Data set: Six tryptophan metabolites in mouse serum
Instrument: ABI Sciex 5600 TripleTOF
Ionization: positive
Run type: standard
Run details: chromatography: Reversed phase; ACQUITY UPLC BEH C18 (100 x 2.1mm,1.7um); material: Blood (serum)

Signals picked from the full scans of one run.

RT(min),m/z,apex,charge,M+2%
8.08,302.164,4.6e1,-,-
8.12,431.261,4.0e2,-,-
8.12,227.088,3.1e2,-,-
8.12,293.854,2.9e2,-,-
8.12,369.195,2.9e2,-,-
8.12,351.240,2.3e2,-,-
8.12,221.114,2.0e2,-,-
8.12,303.883,1.8e2,-,-
8.12,150.127,1.7e2,-,-
8.12,161.096,1.7e2,-,-
8.12,156.042,1.5e2,-,-
8.12,237.146,1.4e2,-,-
8.12,182.985,1.3e2,-,-
8.12,345.189,1.3e2,-,-
8.12,80.049,9.8e1,-,-
8.12,262.858,8.9e1,-,-
8.12,214.918,8.0e1,-,-
8.12,115.075,8.0e1,-,-
8.12,120.967,7.5e1,-,-
8.12,161.012,6.9e1,-,-
8.12,209.116,6.9e1,-,-
8.12,241.069,6.5e1,-,-
8.12,56.942,6.2e1,-,-
8.16,341.094,1.7e2,-,-
8.16,151.111,1.3e2,-,-
8.16,367.270,1.2e2,-,-
8.16,483.353,1.2e2,-,-
8.16,481.263,9.1e1,-,-
8.16,253.909,7.9e1,-,-
8.16,429.249,7.3e1,-,-
8.16,371.315,7.0e1,-,-
8.16,144.983,5.7e1,-,-
8.20,275.160,1.1e2,-,-
8.20,352.236,1.0e2,-,-
8.20,169.122,8.8e1,-,-
8.20,303.142,7.7e1,-,-
8.20,225.912,6.0e1,-,-
8.24,236.167,7.5e2,-,-
8.24,329.091,2.0e2,-,-
8.24,234.096,9.4e1,-,-
